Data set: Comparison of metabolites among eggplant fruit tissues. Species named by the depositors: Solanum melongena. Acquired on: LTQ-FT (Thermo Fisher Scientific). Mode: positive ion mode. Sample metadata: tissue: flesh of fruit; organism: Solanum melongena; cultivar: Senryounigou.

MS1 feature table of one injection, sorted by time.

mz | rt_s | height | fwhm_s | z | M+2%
249.202 | 20 | 5.9e2 | 33 | - | -
551.854 | 23 | 1.4e3 | 16 | - | -
378.056 | 23 | 5.7e2 | 28 | - | -
625.292 | 23 | 5.7e2 | 65 | - | -
236.180 | 23 | 4.9e2 | 33 | - | -
236.184 | 26 | 2.0e3 | 53 | - | -
610.269 | 26 | 5.8e2 | 25 | - | -
540.593 | 26 | 4.9e2 | 17 | - | -
249.206 | 28 | 1.9e3 | 53 | - | -
1119.695 | 28 | 1.9e3 | 102 | - | -
1119.777 | 28 | 1.7e3 | 47 | - | -
377.043 | 28 | 9.8e2 | 30 | - | -
117.589 | 32 | 4.8e2 | 37 | - | -
379.039 | 35 | 2.8e3 | 47 | - | -
267.236 | 35 | 8.2e2 | 17 | - | -
1119.557 | 35 | 6.8e2 | 64 | - | -
818.412 | 35 | 4.1e2 | 14 | - | -
540.613 | 37 | 2.3e3 | 75 | - | -
378.016 | 37 | 1.7e3 | 28 | - | -
1102.581 | 37 | 7.7e2 | 48 | - | -
1102.825 | 37 | 5.3e2 | 53 | - | -
1132.798 | 37 | 5.2e2 | 22 | - | -
1123.586 | 37 | 5.0e2 | 39 | - | -
1123.508 | 40 | 3.9e2 | 28 | - | -
1146.717 | 43 | 7.3e2 | 78 | - | -
1132.655 | 43 | 4.8e2 | 39 | - | -
1146.849 | 46 | 6.7e2 | 28 | 1 | -
266.238 | 46 | 3.9e2 | 39 | - | -
376.019 | 48 | 1.7e3 | 11 | - | -
224.187 | 48 | 8.6e2 | 17 | - | -
379.030 | 48 | 7.5e2 | 59 | - | -
380.025 | 51 | 6.4e2 | 148 | - | -
1120.781 | 51 | 4.9e2 | 71 | - | -
1123.772 | 51 | 4.3e2 | 37 | - | -
1139.741 | 54 | 6.0e2 | 28 | - | -
380.013 | 54 | 5.3e2 | 43 | - | -
249.203 | 54 | 5.1e2 | 34 | - | -
249.206 | 59 | 2.1e3 | 54 | - | -
376.019 | 59 | 1.4e3 | 39 | 1 | -
818.915 | 59 | 6.7e2 | 39 | - | -
391.295 | 59 | 5.9e2 | 141 | - | -
469.339 | 59 | 5.8e2 | 37 | - | -
117.589 | 59 | 5.4e2 | 31 | - | -
377.031 | 59 | 5.2e2 | 20 | - | -
379.039 | 63 | 2.3e3 | 60 | - | -
236.185 | 63 | 1.4e3 | 18 | - | -
380.022 | 63 | 8.5e2 | 38 | - | -
811.878 | 63 | 4.8e2 | 34 | - | -
235.169 | 63 | 4.3e2 | 20 | - | -
267.236 | 65 | 1.1e3 | 43 | - | -
811.351 | 65 | 6.3e2 | 54 | - | -
189.015 | 65 | 4.5e2 | 18 | - | -
117.590 | 65 | 3.9e2 | 24 | - | -
324.208 | 68 | 7.5e2 | 27 | - | -
1146.849 | 68 | 7.0e2 | 17 | - | -
391.278 | 68 | 6.8e2 | 42 | - | -
1146.805 | 68 | 6.6e2 | 17 | - | -
379.044 | 68 | 6.6e2 | 34 | - | -
610.270 | 68 | 5.8e2 | 29 | - | -
1103.754 | 68 | 5.5e2 | 76 | - | -
611.288 | 71 | 8.7e2 | 60 | - | -
266.233 | 74 | 2.1e3 | 54 | - | -
378.016 | 74 | 1.5e3 | 32 | - | -
377.043 | 77 | 9.2e2 | 48 | - | -
224.186 | 77 | 8.5e2 | 65 | - | -
607.265 | 77 | 6.3e2 | 64 | - | -
1139.706 | 77 | 4.1e2 | 36 | - | -
1119.631 | 80 | 5.1e2 | 27 | - | -
540.593 | 83 | 5.9e2 | 30 | - | -
188.017 | 83 | 4.8e2 | 99 | - | -
1123.598 | 83 | 4.6e2 | 33 | - | -
1101.823 | 86 | 7.1e2 | 18 | - | -
377.032 | 86 | 4.1e2 | 40 | - | -
378.057 | 86 | 2.9e2 | 18 | - | -
266.228 | 88 | 6.2e2 | 19 | - | -
1134.756 | 88 | 5.5e2 | 33 | - | -
1120.637 | 88 | 4.8e2 | 18 | - | -
1147.672 | 88 | 4.3e2 | 44 | - | -
391.268 | 88 | 3.3e2 | 20 | - | -
380.049 | 88 | 3.0e2 | 33 | - | -
189.015 | 91 | 4.1e2 | 25 | - | -
1119.864 | 95 | 4.8e2 | 24 | - | -
380.027 | 98 | 5.0e2 | 159 | - | -
280.248 | 101 | 4.2e2 | 21 | - | -
117.589 | 101 | 3.3e2 | 43 | - | -
1146.666 | 104 | 5.9e2 | 94 | - | -
609.116 | 104 | 4.3e2 | 21 | - | -
810.308 | 104 | 3.7e2 | 88 | - | -
1102.824 | 107 | 4.2e2 | 81 | - | -
391.269 | 107 | 3.6e2 | 31 | - | -
609.216 | 107 | 3.3e2 | 18 | - | -
249.200 | 107 | 2.9e2 | 22 | - | -
266.234 | 110 | 1.1e3 | 12 | - | -
391.263 | 110 | 3.9e2 | 61 | - | -
436.342 | 113 | 9.3e2 | 59 | - | -
570.828 | 116 | 5.6e2 | 47 | - | -
1120.820 | 116 | 4.8e2 | 56 | - | -
1123.770 | 116 | 2.9e2 | 50 | - | -
235.170 | 120 | 3.5e2 | 19 | - | -
376.019 | 123 | 9.8e2 | 13 | - | -
1123.703 | 123 | 5.5e2 | 31 | - | -
1119.557 | 123 | 5.3e2 | 118 | - | -
551.341 | 123 | 3.3e2 | 41 | - | -
811.944 | 123 | 2.3e2 | 31 | - | -
378.016 | 126 | 1.1e3 | 44 | - | -
540.589 | 126 | 4.9e2 | 28 | - | -
1103.752 | 126 | 4.7e2 | 63 | - | -
266.223 | 126 | 3.1e2 | 44 | - | -
378.055 | 126 | 2.5e2 | 85 | - | -
198.186 | 129 | 8.6e2 | 86 | - | -
308.001 | 129 | 4.4e2 | 28 | - | -
811.875 | 129 | 3.5e2 | 19 | - | -
378.007 | 129 | 3.3e2 | 22 | - | -
810.808 | 132 | 4.5e2 | 60 | - | -
559.369 | 132 | 2.9e2 | 47 | - | -
551.833 | 136 | 4.0e2 | 25 | - | -
540.928 | 136 | 3.4e2 | 66 | - | -
266.233 | 139 | 1.2e3 | 44 | - | -
811.897 | 139 | 3.0e2 | 25 | - | -
1118.852 | 142 | 6.6e2 | 34 | - | -
249.209 | 142 | 3.4e2 | 28 | - | -
405.438 | 142 | 3.2e2 | 28 | - | -
810.983 | 145 | 3.7e2 | 57 | - | -
376.019 | 148 | 1.0e3 | 35 | - | -
391.303 | 148 | 3.0e2 | 25 | - | -
379.049 | 151 | 3.6e2 | 54 | - | -
641.272 | 154 | 4.1e2 | 81 | - | -
117.589 | 154 | 3.2e2 | 51 | - | -
378.016 | 158 | 1.0e3 | 16 | - | -
811.866 | 158 | 3.9e2 | 28 | - | -
818.413 | 158 | 3.8e2 | 31 | - | -
610.269 | 158 | 3.7e2 | 92 | - | -
405.197 | 164 | 7.5e2 | 116 | - | -
1124.705 | 164 | 5.2e2 | 29 | - | -
188.017 | 164 | 5.2e2 | 79 | - | -
1141.663 | 164 | 4.4e2 | 35 | - | -
249.202 | 164 | 3.0e2 | 35 | - | -
377.033 | 164 | 1.8e2 | 12 | - | -
376.019 | 167 | 1.0e3 | 87 | - | -
611.287 | 167 | 7.6e2 | 135 | - | -
1121.734 | 167 | 6.0e2 | 126 | - | -
1119.859 | 167 | 3.9e2 | 22 | - | -
610.213 | 167 | 3.2e2 | 100 | - | -
198.185 | 170 | 5.8e2 | 38 | - | -
607.265 | 170 | 5.1e2 | 41 | - | -
376.059 | 170 | 2.9e2 | 36 | - | -
552.355 | 173 | 8.6e2 | 106 | - | -
1494.497 | 173 | 4.5e2 | 26 | - | -
304.648 | 173 | 4.5e2 | 134 | - | -
570.326 | 173 | 3.9e2 | 45 | - | -
469.364 | 173 | 2.3e2 | 25 | - | -
469.354 | 176 | 1.3e3 | 110 | - | -
1119.695 | 176 | 1.1e3 | 29 | - | -
324.207 | 176 | 8.2e2 | 48 | - | -
551.834 | 176 | 3.0e2 | 58 | - | -
304.649 | 176 | 2.9e2 | 26 | - | -
380.018 | 176 | 2.6e2 | 25 | - | -
378.016 | 179 | 9.9e2 | 32 | - | -
612.209 | 179 | 4.8e2 | 35 | - | -
379.044 | 183 | 4.0e2 | 68 | - | -
376.008 | 183 | 3.5e2 | 26 | - | -
810.295 | 183 | 3.0e2 | 22 | 2 | -
810.895 | 190 | 9.2e2 | 58 | - | -
1147.718 | 190 | 4.6e2 | 48 | - | -
551.374 | 193 | 3.9e2 | 118 | - | -
1119.600 | 193 | 3.8e2 | 108 | - | -
379.018 | 193 | 2.2e2 | 29 | - | -
304.643 | 196 | 3.3e2 | 52 | - | -
249.203 | 196 | 2.6e2 | 29 | - | -
198.185 | 199 | 6.4e2 | 23 | - | -
309.998 | 199 | 4.3e2 | 61 | - | -
625.292 | 199 | 4.2e2 | 93 | - | -
609.217 | 199 | 2.5e2 | 48 | - | -
378.055 | 199 | 2.4e2 | 26 | - | -
378.016 | 202 | 1.1e3 | 13 | - | -
379.029 | 202 | 3.4e2 | 74 | - | -
1147.666 | 202 | 3.3e2 | 35 | - | -
551.311 | 202 | 2.6e2 | 42 | - | -
266.237 | 202 | 2.5e2 | 26 | - | -
378.008 | 202 | 2.1e2 | 13 | - | -
540.947 | 205 | 1.3e3 | 83 | - | -
391.275 | 205 | 4.9e2 | 115 | - | -
811.395 | 205 | 4.8e2 | 39 | - | -
266.227 | 208 | 1.9e2 | 42 | - | -
1124.700 | 212 | 5.7e2 | 25 | - | -
609.206 | 212 | 3.6e2 | 100 | - | -
469.336 | 212 | 3.5e2 | 58 | - | -
811.879 | 212 | 2.7e2 | 39 | - | -
1147.578 | 215 | 3.0e2 | 26 | - | -
377.022 | 215 | 2.8e2 | 52 | - | -
1103.543 | 215 | 2.7e2 | 25 | - | -
376.011 | 215 | 2.6e2 | 46 | - | -
625.303 | 215 | 2.2e2 | 32 | - | -
378.016 | 218 | 1.0e3 | 32 | - | -
392.289 | 218 | 3.9e2 | 26 | - | -
1123.773 | 218 | 3.1e2 | 62 | - | -
1134.751 | 218 | 2.9e2 | 17 | - | -
378.057 | 218 | 2.5e2 | 62 | - | -
224.186 | 222 | 3.4e2 | 46 | - | -
266.232 | 225 | 7.9e2 | 56 | - | -
